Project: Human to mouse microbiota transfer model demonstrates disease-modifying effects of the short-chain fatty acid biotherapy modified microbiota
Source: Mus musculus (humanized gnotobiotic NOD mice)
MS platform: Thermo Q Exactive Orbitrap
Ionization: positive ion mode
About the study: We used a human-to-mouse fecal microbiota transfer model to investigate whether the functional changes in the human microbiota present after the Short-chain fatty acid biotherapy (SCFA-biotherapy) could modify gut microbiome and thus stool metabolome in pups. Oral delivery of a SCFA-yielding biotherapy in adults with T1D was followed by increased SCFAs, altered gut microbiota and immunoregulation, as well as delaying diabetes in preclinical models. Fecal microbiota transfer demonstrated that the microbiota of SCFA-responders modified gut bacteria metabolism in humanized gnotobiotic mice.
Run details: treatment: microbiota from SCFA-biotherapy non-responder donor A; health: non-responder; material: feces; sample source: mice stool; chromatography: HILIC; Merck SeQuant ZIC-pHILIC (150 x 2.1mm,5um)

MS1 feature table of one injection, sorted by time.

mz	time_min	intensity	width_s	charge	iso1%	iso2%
256.0934	13.39	1.5e6	22	-	-	-
316.1586	13.39	1.5e6	24	-	-	-
401.2038	13.39	1.4e6	21	-	-	-
290.1499	13.39	1.2e6	16	-	-	-
257.0640	13.39	1.0e6	56	-	-	-
262.1404	13.41	4.9e6	18	-	-	-
310.1140	13.41	4.1e6	25	-	-	-
464.2535	13.41	2.4e6	31	-	-	-
351.1305	13.41	1.7e6	25	-	-	-
281.1119	13.41	1.5e6	28	-	-	-
451.1930	13.41	1.0e6	30	-	-	-
289.1392	13.42	2.9e6	17	-	-	-
312.1559	13.42	1.4e6	11	-	-	-
347.1568	13.42	1.1e6	29	-	-	-
326.1454	13.44	5.1e6	52	-	-	-
339.1550	13.44	2.4e6	20	-	-	-
296.0993	13.44	2.0e6	16	-	-	-
429.1448	13.44	1.7e6	16	-	-	-
245.0638	13.44	1.5e6	34	-	-	-
442.1437	13.45	1.4e6	32	-	-	-
354.2028	13.45	1.0e6	19	-	-	-
375.1404	13.45	9.8e5	16	-	-	-
255.1458	13.47	3.2e6	18	-	-	-
314.1448	13.47	1.5e6	22	-	-	-
436.2411	13.47	1.3e6	22	-	-	-
233.0638	13.47	1.3e6	23	-	-	-
274.1406	13.47	1.0e6	20	-	-	-
323.1830	13.48	3.2e6	26	-	-	-
319.1504	13.48	2.5e6	21	-	-	-
333.2138	13.48	1.5e6	20	-	-	-
370.1973	13.50	3.5e6	16	1	22	-
349.1609	13.50	1.0e6	21	-	-	-
292.1537	13.51	2.0e6	26	-	-	-
284.1253	13.51	1.6e6	25	-	-	-
228.0984	13.53	4.7e6	17	-	-	-
296.1608	13.53	3.2e6	16	-	-	-
402.1516	13.53	2.9e6	33	-	-	-
189.1240	13.53	2.2e6	21	-	-	-
346.1975	13.53	2.1e6	19	-	-	-
335.1449	13.53	1.7e6	20	-	-	-
375.2236	13.53	1.4e6	12	-	-	-
351.1578	13.54	2.8e6	19	-	-	-
260.1609	13.54	2.7e6	16	-	-	-
202.1192	13.54	2.5e6	17	-	-	-
355.1489	13.54	2.4e6	23	-	-	-
211.0583	13.54	2.1e6	36	-	-	-
112.0395	13.54	1.0e6	23	-	-	-
192.1237	13.54	1.0e6	31	-	-	-
360.1667	13.57	3.3e6	29	-	-	-
275.1605	13.59	3.0e6	19	-	-	-
325.1756	13.59	2.0e6	21	-	-	-
118.0865	13.60	4.7e6	15	-	-	-
364.1993	13.60	2.7e6	16	-	-	-
436.1935	13.60	1.3e6	34	-	-	-
288.1202	13.60	1.2e6	33	-	-	-
444.2769	13.62	1.4e6	34	-	-	-
254.0776	13.62	1.4e6	37	-	-	-
367.1877	13.62	1.3e6	16	-	-	-
303.2037	13.62	1.3e6	19	-	-	-
122.0239	13.62	1.0e6	30	-	-	-
304.1506	13.64	4.7e6	21	-	-	-
377.1555	13.64	3.9e6	19	-	-	-
245.1248	13.65	1.7e6	16	-	-	-
282.1450	13.65	1.2e6	16	-	-	-
287.1434	13.67	2.2e6	27	-	-	-
326.1718	13.67	1.5e6	14	-	-	-
305.0777	13.67	1.3e6	21	-	-	-
328.1390	13.67	1.1e6	23	-	-	-
188.1036	13.67	1.1e6	40	-	-	-
361.2083	13.67	9.8e5	17	-	-	-
343.1695	13.68	5.0e6	19	1	15	19
243.1457	13.68	4.8e6	21	-	-	-
360.2249	13.68	2.1e6	16	-	-	-
135.0556	13.68	1.3e6	33	-	-	-
376.1832	13.68	1.0e6	7	-	-	-
394.1625	13.70	1.1e6	27	-	-	-
164.0922	13.71	4.9e6	20	-	-	-
399.1373	13.71	2.4e6	23	-	-	-
335.1619	13.71	2.1e6	15	1	31	-
248.1247	13.71	1.6e6	18	-	-	-
378.1771	13.73	4.0e6	30	-	-	-
132.0658	13.73	2.9e6	17	-	-	-
150.0764	13.73	2.3e6	17	-	-	-
218.1141	13.73	2.2e6	19	-	-	-
348.0710	13.73	1.6e6	14	-	-	-
360.0705	13.73	1.0e6	21	-	-	-
198.0380	13.73	9.9e5	13	-	-	-
274.1043	13.74	2.7e6	41	-	-	-
330.1322	13.74	2.5e6	19	1	23	-
240.0977	13.74	1.4e6	29	-	-	-
412.1813	13.74	9.8e5	38	-	-	-
277.1037	13.76	1.3e6	58	-	-	-
217.1069	13.76	1.2e6	21	-	-	-
226.1079	13.76	1.2e6	19	-	-	-
350.1714	13.77	1.0e6	27	-	-	-
294.1817	13.79	2.0e6	16	-	-	-
307.1018	13.80	1.7e6	56	-	-	-
205.1190	13.80	1.6e6	17	-	-	-
260.1721	13.80	1.4e6	14	-	-	-
300.1673	13.80	1.2e6	17	-	-	-
